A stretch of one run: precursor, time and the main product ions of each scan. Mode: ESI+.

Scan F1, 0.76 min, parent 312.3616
91.055/72|140.068/56|184.071/57|221.140/45|267.180/59|279.273/111|295.206/74|297.149/84|297.184/63|310.203/56|312.362/1000.

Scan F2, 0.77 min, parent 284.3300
163.145/64|169.092/210|239.102/98|249.148/112|251.217/181|267.187/93|282.298/138|284.330/1000.

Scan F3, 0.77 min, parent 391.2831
108.093/512|149.022/1000|157.084/617|174.082/531|185.030/414|237.056/352|249.220/395|266.057/395|268.033/407|286.079/451|288.187/352|289.167/364|319.818/370|321.039/376|330.085/407|331.058/395|339.727/364|352.423/395|355.089/481|361.298/364|389.109/370|389.215/574.

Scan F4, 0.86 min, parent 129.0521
84.043/383|86.990/108|89.036/95|91.019/120|102.064/112|105.039/182|108.043/125|111.045/133|111.083/127|112.053/85|112.083/66|114.040/116|115.006/150|125.012/110|129.052/1000.

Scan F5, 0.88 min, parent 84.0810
84.081/1000|84.151/157.

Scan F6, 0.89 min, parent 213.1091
83.020/199|83.046/180|87.044/177|95.059/180|105.071/188|106.050/199|110.034/250|125.069/191|127.078/348|153.092/180|166.133/188|167.010/185|167.077/185|170.126/177|171.073/185|178.889/208|179.110/239|194.128/174|195.038/202|202.081/239|205.099/214|213.111/1000.

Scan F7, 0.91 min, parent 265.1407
129.054/328|132.103/328|154.026/353|165.058/274|169.020/323|181.001/279|183.110/343|188.074/476|201.017/304|203.113/289|207.098/637|209.041/299|209.116/284|222.132/304|225.117/284|230.123/348|240.109/265|241.090/309|242.060/284|243.106/284|249.138/279|265.143/1000.

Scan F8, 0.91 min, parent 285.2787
85.096/206|89.061/233|129.051/202|135.105/423|141.089/225|154.072/206|157.083/419|159.078/241|173.050/245|181.087/206|185.081/273|194.974/217|220.095/237|225.051/249|225.179/253|246.119/281|251.129/229|254.036/253|257.050/221|263.189/249|267.155/217|285.277/1000.

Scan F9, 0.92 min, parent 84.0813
84.081/1000.

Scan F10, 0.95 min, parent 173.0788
79.053/178|87.045/80|95.017/150|95.084/219|101.063/233|109.106/112|113.062/230|114.091/52|115.079/178|119.084/251|127.110/202|128.019/366|131.101/199|133.034/213|139.080/216|153.021/219|155.069/195|155.105/711|157.089/240|160.039/132|161.029/77|173.078/1000.

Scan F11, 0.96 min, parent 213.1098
84.957/251|108.053/230|116.073/259|125.060/255|125.988/309|127.999/366|130.054/243|133.101/247|136.083/255|136.980/300|144.004/247|149.011/268|153.055/280|155.064/263|161.085/235|163.054/251|169.986/284|172.092/268|195.060/239|195.144/284|196.064/243|213.110/1000.

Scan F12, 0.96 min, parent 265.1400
83.022/456|83.084/483|85.102/1000|97.062/415|101.059/422|130.158/497|135.101/422|146.063/463|153.050/422|155.091/463|157.083/490|174.069/469|182.970/381|189.019/449|207.065/408|219.056/395|224.044/571|231.137/435|233.106/408|244.115/388|253.121/408|265.139/633.

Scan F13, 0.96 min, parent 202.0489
87.031/192|99.049/192|109.102/169|113.095/161|141.069/153|141.073/166|141.090/274|141.115/151|142.918/159|143.107/164|147.100/141|156.142/148|160.016/161|160.971/148|161.931/159|163.008/138|167.105/182|171.053/187|178.993/138|181.143/199|190.081/148|202.048/1000.

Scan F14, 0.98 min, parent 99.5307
79.018/800|88.024/1000.

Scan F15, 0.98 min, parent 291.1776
83.051/89|93.073/74|106.979/80|107.086/73|112.039/70|115.072/86|123.049/85|139.034/85|153.099/93|157.083/1000|158.090/241|159.072/100|159.155/106|172.029/81|177.056/70|185.078/71|200.068/80|203.054/77|207.993/106|225.113/80|257.112/102|271.042/73.

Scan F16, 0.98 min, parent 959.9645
157.088/295|231.990/284|405.902/247|425.073/237|511.989/253|532.841/353|577.985/242|590.131/232|630.933/242|641.947/253|703.901/426|705.046/290|747.486/316|762.778/300|766.417/389|775.121/300|777.143/258|825.961/295|836.703/247|916.957/274|958.001/311|959.957/1000.

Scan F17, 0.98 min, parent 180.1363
87.051/824|95.049/780|97.993/714|107.084/571|108.979/527|121.969/626|123.043/692|131.040/802|136.074/505|139.075/561|139.955/714|143.108/539|145.017/604|148.090/494|153.092/692|158.076/1000|158.971/604|161.017/637|163.082/769|163.131/714|170.074/780|175.083/659.

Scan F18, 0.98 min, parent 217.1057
88.041/302|99.048/234|121.060/206|126.960/238|129.023/181|141.053/190|157.082/686|157.121/185|158.153/419|163.013/198|172.104/294|173.079/306|174.993/379|176.108/206|183.072/222|183.104/230|183.139/250|193.011/238|194.100/198|207.053/226|215.121/190|217.106/1000.

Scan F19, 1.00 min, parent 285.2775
95.051/320|103.073/225|110.071/229|117.056/221|129.092/229|133.087/269|135.104/213|152.133/249|157.088/241|163.146/209|183.101/296|195.071/217|195.171/213|225.143/229|228.139/269|240.155/257|245.187/217|253.101/233|254.007/213|267.135/225|268.268/225|285.278/1000.

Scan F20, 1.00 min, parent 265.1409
85.105/367|109.105/350|115.073/344|128.988/411|140.994/328|144.995/294|145.096/344|148.980/389|149.130/361|153.106/339|154.967/472|175.101/383|194.064/350|197.073/472|200.059/344|205.081/328|212.029/422|223.086/800|248.119/411|248.232/344|249.149/589|265.138/1000.

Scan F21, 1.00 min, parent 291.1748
99.046/98|115.004/103|129.054/99|136.073/105|141.103/110|154.089/98|157.082/1000|158.087/216|158.157/101|167.066/101|169.020/126|170.117/101|185.046/106|193.121/112|199.072/117|209.032/105|211.052/117|227.026/99|230.047/112|239.185/106|245.029/101|251.150/99.

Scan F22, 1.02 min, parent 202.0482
87.040/74|91.055/140|109.068/69|109.103/77|113.066/72|114.974/76|118.980/67|137.097/78|141.091/67|143.039/70|155.067/122|156.140/120|161.138/66|170.993/72|175.112/78|182.072/96|183.085/102|183.106/195|187.099/77|189.054/106|191.035/67|202.048/1000.

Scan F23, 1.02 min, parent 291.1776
107.074/65|110.997/52|120.080/61|127.072/64|129.052/65|136.081/74|137.059/54|142.037/61|157.083/1000|158.089/116|160.078/69|161.130/53|163.003/69|166.078/62|180.109/63|199.171/67|215.024/53|217.067/53|230.983/82|237.154/57|256.128/68|261.080/78.

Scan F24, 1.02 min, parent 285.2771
103.078/598|110.976/479|111.003/461|115.089/598|119.088/470|121.106/513|135.099/496|142.982/530|152.053/530|152.070/487|157.083/837|171.159/530|191.099/496|199.112/564|225.112/556|225.257/530|243.075/496|249.146/539|257.067/590|257.239/547|268.159/487|285.276/1000.

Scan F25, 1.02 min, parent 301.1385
83.049/333|114.061/292|129.058/315|135.081/236|138.089/273|141.004/255|145.084/319|157.083/495|166.085/611|171.099/287|173.079/282|181.084/245|185.087/356|192.053/241|197.114/236|203.045/264|225.176/282|239.087/319|257.243/352|275.247/241|290.185/333|301.140/1000.

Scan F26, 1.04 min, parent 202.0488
87.033/237|108.051/166|112.018/163|116.017/194|123.114/215|132.100/154|142.961/166|143.068/182|149.096/182|151.081/209|154.040/175|163.084/222|165.091/298|166.097/215|167.070/160|174.003/185|174.051/160|175.120/154|182.107/160|184.130/157|193.102/157|202.050/1000.

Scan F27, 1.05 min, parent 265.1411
129.095/198|130.123/284|132.103/188|135.023/238|138.986/188|146.103/185|156.994/195|157.084/248|161.077/224|173.160/228|175.091/214|186.094/238|189.084/205|200.110/185|208.010/214|229.035/208|232.130/205|234.145/297|237.145/198|249.104/188|249.149/257|265.140/1000.

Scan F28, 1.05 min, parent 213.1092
84.961/85|93.031/102|113.019/85|125.067/129|134.103/114|138.108/97|143.106/93|152.031/117|152.070/114|153.057/102|155.111/93|157.048/93|170.115/85|171.008/97|171.102/108|179.064/89|180.055/142|181.036/133|194.178/89|195.060/95|195.103/193|213.110/1000.

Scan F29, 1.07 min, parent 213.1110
84.959/211|95.051/305|109.063/239|123.079/225|125.096/270|125.134/232|125.984/326|130.088/200|144.998/246|153.094/235|167.110/295|169.975/214|170.972/298|173.953/200|174.009/274|177.055/214|177.128/214|182.072/225|195.030/218|195.064/242|201.078/207|213.108/1000.

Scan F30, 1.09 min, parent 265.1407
85.100/174|109.064/196|115.113/178|123.117/174|127.076/203|128.988/271|147.018/171|160.954/193|163.111/190|165.091/215|178.929/174|179.019/190|183.072/209|191.038/209|219.017/199|221.122/262|223.039/190|225.146/249|228.127/224|231.167/193|249.091/203|265.141/1000.

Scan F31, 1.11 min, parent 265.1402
87.048/367|95.085/316|106.049/256|109.104/321|111.085/326|118.060/288|130.159/358|132.101/544|137.131/242|151.148/307|157.088/288|168.140/251|183.007/242|188.088/260|196.033/256|199.042/260|207.063/326|228.190/307|228.864/251|257.093/298|263.018/279|265.142/1000.

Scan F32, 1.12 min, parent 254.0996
85.063/637|85.101/539|99.045/1000|121.043/755|125.134/490|126.949/755|132.045/539|139.052/785|151.040/647|161.095/559|167.077/530|170.110/559|172.094/902|173.094/559|186.110/569|195.061/687|205.130/579|212.047/539|221.155/627|229.056/608|235.106/579|237.136/559.

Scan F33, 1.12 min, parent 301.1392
101.057/278|120.075/272|137.054/283|146.125/345|157.085/1000|172.098/272|189.122/325|193.047/345|195.096/288|204.109/340|205.093/325|211.073/298|214.998/283|241.207/304|249.145/403|254.153/393|258.251/529|266.193/330|275.020/319|279.027/293|282.930/345|301.141/770.

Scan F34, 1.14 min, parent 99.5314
82.014/1000.

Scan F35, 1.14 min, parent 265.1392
129.056/330|130.159/243|132.098/271|147.030/252|157.082/527|181.025/261|198.054/271|200.988/289|206.045/293|213.117/271|219.067/280|221.134/252|223.090/252|231.140/261|231.167/330|233.969/275|235.120/275|237.076/261|241.086/248|242.023/307|243.109/271|265.138/1000.

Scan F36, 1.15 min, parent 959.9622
237.105/407|244.746/237|281.127/430|337.101/378|355.914/311|378.952/289|403.782/348|414.952/341|425.898/444|493.946/252|537.911/370|552.954/304|591.185/348|596.932/437|616.919/333|630.808/385|659.959/289|703.079/296|715.990/304|807.100/348|957.998/689|959.953/1000.

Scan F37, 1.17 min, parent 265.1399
90.054/466|101.059/435|109.099/416|115.074/323|129.054/391|157.083/391|158.088/385|167.023/354|171.078/323|175.072/354|179.096/571|188.071/342|197.050/385|200.031/404|213.122/360|217.079/416|225.111/435|233.115/379|241.092/342|249.146/397|254.099/342|265.140/1000.

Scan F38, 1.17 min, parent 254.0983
97.101/616|101.061/627|107.950/561|109.074/737|109.106/627|111.115/572|128.042/638|129.079/681|131.072/737|139.046/638|151.106/726|172.102/681|187.083/692|191.057/583|195.093/583|197.087/1000|197.125/737|207.111/605|213.076/715|219.137/692|221.037/627|237.225/704.

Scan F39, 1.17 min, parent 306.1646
106.048/892|111.117/759|114.127/639|132.970/735|135.101/819|141.051/687|147.042/807|158.061/699|159.100/771|165.091/783|169.050/928|173.059/759|175.071/1000|184.103/663|205.076/650|220.063/988|245.069/639|265.140/807|269.186/783|275.083/675|286.284/699|304.171/723.

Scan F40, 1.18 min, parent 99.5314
89.019/1000.

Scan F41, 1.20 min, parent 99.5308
82.013/479|87.004/1000|93.010/489.

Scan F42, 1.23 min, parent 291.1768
101.062/99|108.078/88|139.035/95|145.029/96|157.084/1000|158.087/228|158.151/64|159.085/70|173.136/95|175.027/78|178.985/67|181.084/74|183.102/67|206.997/91|209.038/65|209.116/68|228.185/72|231.025/67|233.115/68|247.072/72|249.211/118|270.081/88.

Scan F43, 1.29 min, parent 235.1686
99.076/355|110.976/380|111.077/793|146.997/380|148.081/463|158.083/455|163.074/512|167.965/364|173.084/554|177.053/355|179.101/471|189.040/372|191.063/678|193.030/438|195.049/397|198.082/545|202.078/545|217.085/438|217.105/397|219.117/562|233.068/587|235.167/1000.

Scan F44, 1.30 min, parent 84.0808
83.053/352|83.089/337|84.081/1000.

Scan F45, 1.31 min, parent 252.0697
120.080/256|121.112/268|126.952/760|130.088/232|137.136/336|139.050/1000|146.968/228|148.980/272|158.977/272|163.079/288|169.998/232|172.097/240|183.093/224|187.008/420|189.040/228|193.124/244|195.066/228|211.045/276|222.120/324|230.055/252|233.103/300|235.110/236.

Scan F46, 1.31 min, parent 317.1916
86.095/137|116.113/168|127.108/139|143.108/123|151.074/108|157.084/1000|158.090/245|159.030/117|183.098/231|184.101/137|184.995/151|188.098/115|189.018/100|193.979/127|205.084/104|232.120/151|239.062/153|257.208/131|257.242/98|275.119/135|276.070/149|276.261/127.

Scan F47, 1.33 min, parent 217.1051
111.082/233|125.098/191|127.074/194|131.961/217|139.049/236|143.108/210|144.078/191|147.033/191|153.097/204|157.086/379|158.154/201|160.067/217|165.112/172|173.045/283|181.086/182|181.119/169|183.101/258|194.949/185|201.107/255|205.053/191|212.021/166|217.104/1000.

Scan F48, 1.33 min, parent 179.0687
116.002/474|119.049/1000|121.102/577|123.081/705|124.084/859|132.002/539|135.069/718|137.015/923|137.963/859|138.068/987|143.110/641|148.023/744|149.057/680|151.089/820|155.068/590|156.983/756|160.989/577|161.067/603|161.118/692|171.081/539|179.069/756.

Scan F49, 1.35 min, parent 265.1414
99.120/234|101.059/188|131.163/230|132.101/347|135.097/192|153.047/185|158.074/208|169.079/201|173.047/240|182.999/227|188.071/185|189.073/205|189.092/188|190.058/208|197.028/244|197.048/188|207.065/201|223.093/224|225.054/192|225.105/195|249.214/208|265.141/1000.

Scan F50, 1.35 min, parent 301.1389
102.069/504|137.054/439|143.865/463|157.081/415|170.998/406|174.027/512|184.103/537|185.062/415|193.052/415|195.055/455|195.102/528|202.109/504|234.227/488|261.074/423|266.148/512|273.108/667|276.251/423|285.275/488|299.136/496|299.155/496|299.219/699|301.143/1000.

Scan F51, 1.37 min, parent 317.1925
115.087/192|141.089/192|157.058/189|157.084/1000|158.080/283|161.100/192|183.101/308|183.120/238|184.103/217|184.139/227|198.129/192|204.112/189|219.178/238|239.099/238|243.054/273|257.010/234|257.247/287|283.107/196|283.137/189|298.065/192|307.080/227|313.211/217.

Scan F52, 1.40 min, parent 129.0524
84.043/173|88.954/180|96.037/183|97.997/163|100.078/200|100.987/183|101.057/140|105.039/257|106.033/123|110.027/150|114.042/243|118.043/207|129.051/1000.

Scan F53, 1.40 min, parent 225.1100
91.062/539|99.045/408|107.088/546|113.028/584|121.084/438|125.097/415|137.098/600|140.964/461|151.045/677|151.111/408|152.090/654|153.062/415|165.020/469|165.117/500|166.864/431|177.935/477|179.075/415|184.103/415|201.022/446|207.138/592|221.110/554|225.111/1000.

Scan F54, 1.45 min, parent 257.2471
89.063/273|97.068/243|101.065/292|113.129/221|117.092/214|133.090/352|153.052/210|163.077/210|163.117/243|173.045/247|179.112/206|180.993/243|182.056/232|188.955/229|195.102/210|197.047/210|197.106/232|199.096/255|222.048/270|229.212/240|239.153/262|257.245/1000.

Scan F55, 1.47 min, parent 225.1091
97.066/165|99.043/173|99.078/151|103.082/198|139.072/162|150.105/201|155.101/154|165.090/223|165.129/143|167.015/170|167.092/143|167.141/146|189.127/187|191.107/165|195.063/217|195.129/181|196.986/206|207.096/162|209.120/143|209.150/151|210.057/143|225.110/1000.

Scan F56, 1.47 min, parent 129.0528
84.051/402|87.029/413|91.023/317|96.031/339|101.059/265|105.037/720|110.009/185|111.091/354|113.059/243|114.041/370|117.049/349|118.049/360|129.054/1000.

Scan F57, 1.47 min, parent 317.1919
90.054/100|107.084/102|125.065/130|129.054/146|139.043/135|149.067/126|157.084/1000|158.086/102|160.079/100|172.110/111|183.095/108|185.078/108|187.066/104|198.109/104|212.997/95|215.059/113|221.119/113|225.060/117|226.045/93|241.151/100|259.092/106|294.236/100.

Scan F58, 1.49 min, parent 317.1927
89.059/88|109.095/79|131.104/80|157.084/1000|158.086/112|158.975/85|171.034/90|181.038/66|183.099/285|184.096/118|185.109/75|186.053/80|199.090/85|203.042/93|209.079/76|221.119/77|253.010/79|255.120/79|260.111/93|261.019/92|288.130/85|296.943/70.

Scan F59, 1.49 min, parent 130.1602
85.065/191|89.023/180|95.086/100|102.069/202|109.035/188|111.077/122|113.061/319|113.097/125|130.159/1000.

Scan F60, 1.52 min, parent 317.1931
85.065/133|131.031/102|145.017/148|157.084/1000|158.083/121|158.956/107|181.086/115|183.099/270|199.054/119|209.081/127|209.121/146|215.083/129|219.178/111|231.028/104|235.089/129|249.082/127|257.090/105|257.250/131|259.079/104|270.999/135|274.101/111|308.077/129.

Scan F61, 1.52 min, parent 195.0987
88.956/205|96.031/259|101.938/224|105.035/247|108.035/384|108.966/198|109.963/308|120.051/217|126.953/228|135.102/1000|136.074/426|136.104/251|139.077/259|141.091/213|145.055/285|163.077/224|172.971/232|173.995/202|177.030/243|180.969/202|185.070/224|195.097/361.

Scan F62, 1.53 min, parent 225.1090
98.958/288|105.031/337|105.065/312|113.093/263|113.968/293|123.079/244|125.063/342|135.076/273|137.970/268|146.022/288|150.054/307|154.997/239|157.088/249|162.096/332|163.094/302|167.093/307|179.147/395|183.066/346|193.038/259|200.974/380|207.148/327|225.106/1000.

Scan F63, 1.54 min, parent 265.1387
107.076/266|109.101/253|115.073/297|125.132/292|127.078/314|133.082/271|147.028/266|152.104/245|153.050/253|166.086/271|169.048/284|176.152/262|183.029/249|188.069/367|202.055/327|207.139/288|219.058/266|223.045/275|225.021/249|239.065/415|249.179/253|265.140/1000.

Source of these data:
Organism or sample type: Homo sapiens
Instrument: maXis
Study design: MS/MS data were collected from the skin of people living in towns and from surfaces in their homes (walls and floors of living room, bedroom, kitchen and bathroom). The study looks at how urbanization and house features shape the chemistry of skin and the built environment.
Material: skin of right hand
Study: Amazon urbanization skin and environmental samples
Keywords: Amazon, skin, environment, urbanization
